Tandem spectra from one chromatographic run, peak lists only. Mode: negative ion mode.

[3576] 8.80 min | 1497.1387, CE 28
140.0123 69, 196.0381 66, 205.1957 20, 217.2426 20, 259.2435 100, 260.2462 35,
279.2340 16, 283.2648 784, 283.2935 13, 284.2360 16, 284.2682 196, 285.2201 10,
300.9549 12, 303.2338 1000, 304.2374 299, 462.2959 17, 480.3127 70, 481.3107 33,
715.5871 12, 766.5402 840, 767.5437 792, 768.5470 55, 1497.1448 22

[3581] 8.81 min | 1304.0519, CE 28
140.0123 44, 196.0382 40, 233.7519 19, 238.1528 20, 259.2429 64, 283.2650 415,
284.2698 20, 300.9444 29, 300.9848 36, 303.2338 611, 303.2733 31, 304.2376 34,
341.1362 18, 358.1842 17, 408.8907 17, 480.3088 42, 669.5118 19, 766.5402 1000,
767.5474 154

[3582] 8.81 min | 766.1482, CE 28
59.0141 34, 78.9586 63, 122.0011 11, 140.0122 85, 196.0384 62, 205.1964 22,
259.2436 89, 283.2649 800, 284.2684 11, 285.2224 12, 300.9700 27, 303.2339 1000,
480.3109 41

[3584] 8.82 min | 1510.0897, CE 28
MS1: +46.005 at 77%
140.0120 128, 196.0385 92, 205.1953 20, 214.0481 18, 217.2454 15, 255.2330 61,
256.2360 20, 259.2438 80, 260.2462 18, 279.2332 922, 280.2044 17, 280.2368 240,
281.2490 503, 282.2523 145, 283.2646 1000, 283.2944 15, 283.3162 14, 284.2685 274,
303.2335 806, 304.2370 263, 305.2394 16, 307.2650 177, 308.2699 66, 329.2487 17,
462.3002 19, 480.3097 93, 481.3108 34, 717.5262 20, 742.5402 688, 743.5435 660,
744.5427 34, 766.5406 933, 767.5436 932, 768.5475 56, 792.5511 19, 793.5615 23

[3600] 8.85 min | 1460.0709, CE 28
140.0122 67, 196.0384 43, 217.2351 12, 253.2172 22, 255.2332 344, 256.2365 17,
279.2333 1000, 280.2366 50, 281.2489 745, 282.2529 33, 283.2646 387, 284.2679 21,
307.2641 24, 452.2781 23, 480.3091 29, 716.3741 11, 716.5244 635, 717.5293 59,
742.5402 921, 743.5439 97

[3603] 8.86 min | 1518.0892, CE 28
106.7530 13, 140.0121 59, 195.4306 14, 196.0384 67, 229.1951 16, 255.2334 30,
267.2666 14, 279.2334 1000, 279.2619 14, 280.2368 264, 281.2491 119, 282.2531 25,
283.2664 476, 284.2690 116, 300.9396 31, 300.9810 77, 303.2336 130, 305.2517 26,
306.2526 14, 327.2338 145, 329.6769 17, 331.2646 85, 446.3051 41, 464.3136 79,
480.3119 32, 716.5300 27, 717.5302 30, 718.5257 23, 742.5404 653, 743.5434 367,
744.5453 164, 750.5432 164, 766.5401 184, 769.5544 28, 774.5450 711, 775.5457 74

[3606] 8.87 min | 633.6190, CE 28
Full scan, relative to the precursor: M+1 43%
633.2983 5, 633.3745 5, 633.6196 1000, 633.8187 5, 633.8681 9

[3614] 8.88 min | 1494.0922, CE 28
140.0121 58, 196.0384 60, 205.1958 19, 255.2317 12, 259.2430 70, 267.2693 22,
279.2332 1000, 280.2367 50, 281.2490 25, 283.2647 379, 284.2672 21, 300.9562 22,
303.2336 618, 304.2373 34, 305.2482 11, 329.2508 12, 331.2641 58, 446.3058 52,
464.3147 134, 480.3086 28, 716.5269 17, 742.5405 840, 743.5442 97, 750.5449 993,
751.5478 117, 774.5458 14, 776.5587 34

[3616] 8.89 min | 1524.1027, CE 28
140.0115 98, 196.0383 109, 217.2467 42, 255.2320 49, 259.2427 96, 279.2333 946,
280.2366 234, 281.2496 41, 283.2650 366, 284.2675 114, 297.2803 523, 298.2842 120,
303.2337 1000, 304.2366 256, 305.2475 101, 306.2488 30, 329.2479 91, 330.2491 34,
331.2649 61, 464.3119 29, 480.3075 38, 718.5855 41, 729.5953 29, 742.5389 489,
743.5426 432, 744.5453 69, 750.5468 223, 751.5510 199, 752.5506 41, 768.5535 52,
777.5643 91, 778.5706 82, 779.5764 64, 780.5550 827, 781.5593 656, 782.5538 37

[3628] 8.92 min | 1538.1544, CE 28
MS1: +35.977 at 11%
140.0121 39, 196.0381 42, 205.1966 18, 255.2327 11, 259.2430 70, 267.2693 26,
279.2332 22, 281.2491 45, 283.2652 41, 300.9761 19, 303.2337 721, 304.2375 38,
305.2495 32, 311.2967 11, 331.2652 26, 446.3050 58, 464.3149 144, 700.5276 26,
742.5425 14, 750.5451 1000, 751.5479 95, 768.5547 40, 776.5554 14, 794.5721 24,
818.5695 16, 1538.1586 64

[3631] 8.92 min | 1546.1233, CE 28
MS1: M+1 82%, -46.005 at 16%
140.0121 138, 165.7310 50, 196.0380 107, 259.2426 78, 269.2491 71, 279.2336 991,
280.2369 425, 281.2484 324, 282.2525 96, 283.2642 503, 295.2622 59, 296.2664 53,
297.2815 360, 298.2844 202, 299.2821 64, 300.9500 96, 300.9857 66, 303.2339 501,
305.2490 70, 307.2639 93, 308.2681 90, 331.2657 521, 464.3131 93, 700.5224 55,
731.5413 62, 750.5467 675, 751.5464 67, 756.5523 440, 757.5567 683, 758.5623 384,
766.5427 50, 768.5592 87, 776.5716 57, 794.5726 1000, 795.5721 79, 1469.8942 75

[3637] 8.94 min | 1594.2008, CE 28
168.0432 69, 224.0694 53, 255.2332 897, 256.2368 34, 279.2338 14, 281.2207 16,
281.2490 1000, 282.2524 48, 283.2365 11, 283.2646 856, 284.2662 34, 297.2813 11,
300.9797 10, 309.2802 56, 480.3099 12, 490.3312 12, 508.3419 61, 746.5717 500,
747.5749 45, 756.5536 13, 772.5873 538, 773.5923 53, 806.5925 492, 807.5967 45,
832.6086 533, 833.6146 55, 1534.1836 26

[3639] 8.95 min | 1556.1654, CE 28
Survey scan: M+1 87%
118.2510 15, 120.5469 14, 140.0120 71, 146.1129 13, 173.0722 13, 196.0376 49,
279.2330 69, 281.2469 26, 283.2646 789, 284.2673 56, 287.2724 17, 300.9745 98,
303.2342 144, 304.2367 23, 305.2082 22, 305.2493 869, 305.2821 15, 305.2898 24,
306.2519 48, 311.2949 48, 331.2653 416, 332.2677 28, 373.3318 14, 399.4177 14,
480.3105 78, 499.8214 15, 508.4226 16, 742.5399 39, 766.5450 69, 767.5436 107,
768.5554 1000, 769.5560 118, 794.5714 686, 794.7074 12, 795.5758 60, 1556.1548 109

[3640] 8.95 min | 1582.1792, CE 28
112.9589 11, 140.0122 52, 196.0381 36, 217.2470 14, 259.2424 15, 281.2508 10,
283.2647 431, 284.2679 21, 287.2739 27, 303.1958 14, 303.2336 183, 304.2357 21,
305.2490 106, 311.2964 120, 329.2493 13, 331.2190 17, 331.2651 566, 331.2993 11,
332.2686 38, 337.3129 15, 357.2801 35, 480.3092 33, 768.5565 110, 794.5717 1000,
795.5764 109, 818.5693 20, 819.5793 22, 820.5892 91, 1582.1969 86

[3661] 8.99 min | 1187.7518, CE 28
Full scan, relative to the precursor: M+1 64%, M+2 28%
96.9698 37, 131.9717 31, 131.9845 12, 152.9960 1000, 153.0256 11, 153.9993 11,
171.0066 41, 279.2332 614, 280.2365 39, 281.2488 258, 282.2506 15, 415.2260 62,
417.2403 15, 433.2362 136, 435.2531 13, 697.4829 46, 1187.7522 967

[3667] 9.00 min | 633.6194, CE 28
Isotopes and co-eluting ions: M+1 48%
70.4016 23, 70.4066 12, 300.9631 19, 633.6197 1000

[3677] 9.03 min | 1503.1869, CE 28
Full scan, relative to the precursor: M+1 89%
140.0121 38, 196.0381 26, 255.2332 90, 279.2338 17, 281.2491 1000, 282.2526 51,
283.2646 437, 284.2676 18, 300.9585 19, 309.2809 76, 480.3110 28, 718.5419 36,
743.6125 16, 744.5560 601, 745.5603 58, 1503.1924 226

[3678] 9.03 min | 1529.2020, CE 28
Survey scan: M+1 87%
140.0119 68, 152.9963 10, 168.0432 13, 169.9095 20, 196.0382 55, 255.2326 73,
279.2334 720, 280.2353 43, 281.2491 1000, 282.2521 46, 283.2646 648, 284.2688 35,
300.9529 17, 307.2650 697, 308.2672 33, 309.2806 177, 310.2855 13, 311.2964 300,
312.2999 21, 462.2999 11, 480.3102 49, 508.3420 24, 718.5460 22, 743.6065 18,
744.5560 529, 745.5569 52, 769.6268 13, 770.5718 752, 771.5758 87, 1529.2053 536

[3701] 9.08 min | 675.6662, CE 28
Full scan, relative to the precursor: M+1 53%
75.0736 28, 75.0791 12, 168.9118 6, 630.5816 5, 675.6664 1000

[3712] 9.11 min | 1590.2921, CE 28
168.0433 502, 169.0467 19, 255.2324 13, 281.2496 11, 283.2645 13, 303.2333 16,
757.6238 1000, 758.6272 821, 759.6266 54, 778.5720 16, 783.6387 48, 817.6448 318,
818.6494 292, 819.6538 18, 843.6616 13, 1531.2777 24

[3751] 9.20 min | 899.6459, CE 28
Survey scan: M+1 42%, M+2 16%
68.9949 342, 78.9587 122, 87.0088 15, 96.9698 44, 112.9860 1000, 113.0111 13,
122.9855 18, 125.0013 84, 168.0436 33, 182.0589 16, 300.9393 15, 300.9803 41,
488.3534 58, 700.5691 33, 726.5830 38, 755.6023 18, 771.6365 45, 785.6608 26,
899.6527 139

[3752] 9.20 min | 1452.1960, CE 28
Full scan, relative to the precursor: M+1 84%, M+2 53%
147.8947 109, 149.8092 105, 168.0434 572, 217.2381 166, 300.9663 137, 433.4924 110,
677.1663 121, 771.6379 1000, 772.6435 699, 831.6675 199, 832.6624 215, 886.8649 115

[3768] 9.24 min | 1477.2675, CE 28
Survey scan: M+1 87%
168.0432 323, 217.2309 31, 565.6459 26, 771.6395 1000, 771.8013 32, 772.6439 124,
797.6590 135, 831.6612 270, 832.6680 35, 1138.7178 25

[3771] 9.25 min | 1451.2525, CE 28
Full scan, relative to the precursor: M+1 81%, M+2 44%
121.0584 21, 168.0433 315, 175.0162 23, 283.2652 25, 300.9713 94, 312.8245 22,
334.0794 23, 369.4180 22, 432.4012 24, 771.6392 1000, 772.6460 98, 797.6447 42,
831.6597 303, 832.6595 31, 948.3947 22

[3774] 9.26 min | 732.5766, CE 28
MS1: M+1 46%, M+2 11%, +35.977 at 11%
68.9949 481, 112.9860 1000, 139.0074 38, 279.2338 18, 300.9492 12

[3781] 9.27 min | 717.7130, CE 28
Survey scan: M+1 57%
300.9609 10, 717.7142 1000

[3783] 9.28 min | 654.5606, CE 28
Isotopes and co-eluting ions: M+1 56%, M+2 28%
54.9926 148, 61.9883 1000, 68.9513 140, 72.9910 126, 96.0325 160, 190.1895 186,
300.9513 365, 368.6977 166, 565.7774 189, 654.5580 847

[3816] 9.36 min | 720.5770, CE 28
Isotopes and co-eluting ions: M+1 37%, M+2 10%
68.9949 400, 86.0447 15, 87.0084 15, 112.9860 1000, 179.8284 13, 217.2309 26,
692.7089 19

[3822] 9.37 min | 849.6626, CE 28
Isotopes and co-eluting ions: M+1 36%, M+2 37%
78.9587 612, 168.0433 641, 169.0471 19, 255.2333 14, 300.9652 69, 303.2339 15,
367.3543 21, 449.3118 10, 787.6765 11, 788.6719 54, 789.6748 151, 790.5335 17,
799.6714 1000, 799.8116 15, 800.5184 15, 800.6738 185, 849.6624 64

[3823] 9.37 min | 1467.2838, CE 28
137.1331 142, 152.9956 584, 168.0434 560, 273.2837 196, 279.2328 1000, 281.2451 206,
300.9688 830, 362.1016 193, 422.8682 204, 799.6735 914, 800.6740 960, 859.6938 234,
860.6979 384, 1093.0905 203

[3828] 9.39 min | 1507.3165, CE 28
122.9860 13, 168.0433 608, 169.0466 28, 300.9447 11, 300.9832 18, 799.6709 1000,
799.8459 17, 800.4966 18, 800.6740 1000, 801.6816 66, 859.6937 276, 860.6947 315,
861.6969 22

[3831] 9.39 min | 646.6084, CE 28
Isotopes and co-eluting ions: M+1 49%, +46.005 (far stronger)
69.0337 10, 235.2071 12, 237.2227 228, 238.2258 12, 239.2381 9, 250.2548 11,
263.2383 131, 264.2420 9, 266.2493 39, 268.2651 25, 347.3328 200, 348.3357 16,
363.3659 14, 364.3596 142, 365.3426 101, 390.3751 795, 391.3786 75, 392.3899 13,
406.3699 92, 407.3725 8, 598.5934 62, 599.5961 9, 614.5883 49, 616.6042 74,
617.6057 11, 646.6150 1000

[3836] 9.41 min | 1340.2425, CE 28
175.0475 18, 237.2225 68, 255.2312 25, 263.2389 71, 300.9448 37, 300.9848 34,
347.3328 67, 364.3603 43, 365.3437 40, 390.3751 276, 391.3819 21, 392.3910 21,
443.7995 16, 598.5876 28, 614.5898 31, 616.6039 41, 624.7157 18, 646.6145 1000,
647.6185 123, 692.6202 557, 693.6185 91, 717.7117 79, 718.7131 85, 719.7299 17,
810.1287 17, 845.2686 21, 893.9171 19

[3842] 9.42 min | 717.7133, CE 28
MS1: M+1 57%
281.2477 12, 300.9771 61, 418.4095 13, 672.6276 71, 683.5446 10, 717.7141 1000

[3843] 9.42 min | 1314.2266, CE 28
111.0591 28, 133.9727 28, 222.1851 27, 237.2221 92, 255.2325 48, 263.2379 84,
300.9556 81, 339.3235 29, 347.3302 51, 364.3595 199, 390.3743 232, 392.3894 42,
590.5883 57, 605.5019 28, 614.5831 34, 616.6015 59, 620.5989 788, 621.6020 100,
625.1528 32, 646.6143 1000, 647.0367 32, 647.6188 122, 666.6046 465, 667.6090 68,
692.6192 527, 693.6234 102

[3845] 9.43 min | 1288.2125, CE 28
104.8627 14, 152.9959 19, 237.2226 62, 247.1879 16, 255.2335 33, 263.2377 56,
300.9601 126, 321.3169 52, 338.3435 62, 339.3284 43, 364.3596 226, 365.3642 19,
380.3562 25, 572.5739 29, 588.5756 24, 590.5854 45, 620.5991 1000, 620.6889 16,
621.5994 154, 666.4742 27, 666.6042 706, 667.6082 97, 743.1246 20, 1122.9474 21

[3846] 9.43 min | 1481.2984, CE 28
152.9957 18, 168.0433 318, 279.2339 51, 280.2346 16, 300.9550 20, 799.6708 1000,
800.6738 123, 833.8192 14, 858.8358 10, 859.6896 305, 860.6931 41, 1156.3358 14,
1156.8333 13, 1481.2903 10

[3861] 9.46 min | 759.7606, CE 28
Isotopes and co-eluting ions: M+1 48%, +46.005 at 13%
68.9950 7, 112.9861 17, 139.0075 19, 189.9534 9, 300.9758 13, 759.7610 1000

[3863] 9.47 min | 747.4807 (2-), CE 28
112.9861 44, 152.9961 133, 279.2333 1000, 280.2367 182, 281.2422 18, 283.2405 29,
300.9662 27, 327.2339 90, 328.2362 22, 329.2501 11, 415.2260 91, 416.2299 20,
463.2281 15, 592.3666 16, 592.8718 13, 616.3675 11, 616.8682 12, 687.5494 21,
701.7209 14, 719.7279 35, 720.7372 12, 747.4885 170, 748.9973 23, 1167.7229 20,
1168.7424 13, 1215.7253 25, 1216.7249 24

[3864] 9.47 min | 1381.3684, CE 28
152.9964 119, 208.9093 13, 213.1855 53, 217.2327 21, 242.1669 13, 255.2331 13,
279.2332 288, 280.2369 30, 281.2489 69, 283.2638 36, 300.9691 14, 327.2322 29,
722.7968 13, 731.7213 16, 745.7385 25, 746.7466 16, 747.4799 80, 747.9775 33,
759.6022 20, 759.7610 874, 759.8777 10, 759.9244 23, 760.7645 1000, 761.7648 85

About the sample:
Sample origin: Mus musculus
MS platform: Thermo Q Exactive HF hybrid Orbitrap
Material: liver
Medium: standard chow diet
Data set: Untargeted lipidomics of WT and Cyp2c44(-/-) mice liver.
